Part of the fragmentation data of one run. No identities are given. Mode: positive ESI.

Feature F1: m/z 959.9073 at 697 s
m/z (Th);Intensity (%)
59.0653;6
369.3589;1
882.5992;6
899.5590;7
939.8262;11
959.9018;100

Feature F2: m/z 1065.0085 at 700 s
m/z (Th);Intensity (%)
535.5044;100
551.4976;16
791.7418;39
1047.9785;20
1065.0056;85

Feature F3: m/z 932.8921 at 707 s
m/z (Th);Intensity (%)
589.5320;7
603.5312;19
631.5956;28
633.6140;8
635.6293;100
645.6118;5
659.6237;5
659.6456;5
675.6636;3
932.9056;28

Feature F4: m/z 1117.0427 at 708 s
m/z (Th);Intensity (%)
535.5018;7
559.5046;16
561.5314;6
563.5345;35
587.5407;8
603.5307;5
815.7487;5
843.7810;20
1100.0076;9
1117.0436;100

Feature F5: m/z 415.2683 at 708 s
m/z (Th);Intensity (%)
88.1105;3
89.1136;9
102.1312;10
252.9334;5
415.2683;100

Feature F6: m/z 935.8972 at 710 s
m/z (Th);Intensity (%)
59.0623;3
369.3381;3
471.2302;3
635.6279;4
648.6353;6
749.4443;3
875.5729;9
925.8392;24
925.8725;10
935.9010;100

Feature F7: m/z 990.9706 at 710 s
m/z (Th);Intensity (%)
88.1125;25
577.5123;43
591.5251;8
605.5496;62
633.6018;11
661.5955;8
689.6407;64
691.6554;100
717.6630;44
927.5418;9

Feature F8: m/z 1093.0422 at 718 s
m/z (Th);Intensity (%)
535.5038;33
551.4985;6
563.5354;66
579.5316;9
791.7412;7
819.7740;30
1027.8286;3
1076.0101;15
1093.0349;100

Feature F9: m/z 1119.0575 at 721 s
m/z (Th);Intensity (%)
535.5071;7
561.5213;20
563.5356;51
577.5156;6
589.5496;15
605.5448;9
819.7662;6
845.7869;23
1102.0210;15
1119.0494;100

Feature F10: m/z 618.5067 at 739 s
m/z (Th);Intensity (%)
88.1127;56
102.1270;2
228.2688;20
413.2770;9
558.2380;5
577.3403;21
618.5063;100

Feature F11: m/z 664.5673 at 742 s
m/z (Th);Intensity (%)
369.3509;100
440.1991;4
495.2712;7
496.2666;20
551.3307;3
552.3262;21
563.4054;3
608.3936;27
629.5383;16
647.5460;68

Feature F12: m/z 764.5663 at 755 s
m/z (Th);Intensity (%)
102.1286;12
579.5331;14
764.5694;100

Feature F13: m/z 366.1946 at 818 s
m/z (Th);Intensity (%)
88.1138;39
201.0460;13
279.0931;100
295.2227;3
325.1343;2
366.1968;14

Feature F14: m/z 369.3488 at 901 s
m/z (Th);Intensity (%)
105.0688;3
135.1172;3
147.1194;4
161.1319;7
164.9537;25
182.9644;9
192.9597;7
221.0070;4
266.9788;100
369.3486;64

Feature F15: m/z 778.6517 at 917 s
m/z (Th);Intensity (%)
221.0482;13
237.0424;9
473.3275;14
489.3242;4
491.3397;20
725.6050;6
731.5743;5
743.6169;100
761.6243;25
778.6539;71

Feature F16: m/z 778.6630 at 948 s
m/z (Th);Intensity (%)
209.0104;3
221.0468;11
237.0417;10
473.3271;18
491.3366;18
725.5961;7
731.5837;7
743.6179;100
761.6248;25
778.6532;72

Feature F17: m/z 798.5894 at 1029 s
m/z (Th);Intensity (%)
113.1327;2
149.0232;24
167.0326;7
261.1494;4
279.1570;10
391.2825;100
798.5880;14

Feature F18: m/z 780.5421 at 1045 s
m/z (Th);Intensity (%)
146.9799;1
184.0742;2
493.3314;1
575.5077;2
597.4802;11
721.4696;12
745.6169;6
780.5466;100

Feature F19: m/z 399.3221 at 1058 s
m/z (Th);Intensity (%)
173.0950;6
180.9788;4
256.9640;25
274.9713;7
299.1628;9
338.9665;73
339.1574;5
356.9749;10
381.3119;20
399.3233;100

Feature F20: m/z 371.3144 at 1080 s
m/z (Th);Intensity (%)
59.0630;54
111.0457;21
129.0565;64
164.9491;26
166.9544;46
184.9624;33
251.0190;16
268.9743;52
354.3557;15
371.3118;100

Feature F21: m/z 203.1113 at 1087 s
m/z (Th);Intensity (%)
82.9999;69
101.0102;100
119.0187;14
125.0290;6
143.0215;39
143.0559;45
161.0327;14
161.0688;33
186.1102;10
203.1106;31

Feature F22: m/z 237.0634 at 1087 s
m/z (Th);Intensity (%)
98.9765;100
116.9680;10
116.9842;7
158.9958;53
159.0320;17
177.0072;11
195.0347;12
219.0176;6
219.0512;11
219.0948;5

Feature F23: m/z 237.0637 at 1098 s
m/z (Th);Intensity (%)
98.9765;100
116.9680;9
116.9870;7
158.9957;58
159.0327;26
177.0045;14
177.0446;6
195.0359;11
219.0162;9
219.0546;8

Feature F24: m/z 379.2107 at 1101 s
m/z (Th);Intensity (%)
172.9429;13
214.9532;100
232.9640;21
256.9626;30
256.9968;7
258.9451;11
258.9648;15
274.9753;8
275.0103;9
276.9618;14

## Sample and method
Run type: pooled QC
Data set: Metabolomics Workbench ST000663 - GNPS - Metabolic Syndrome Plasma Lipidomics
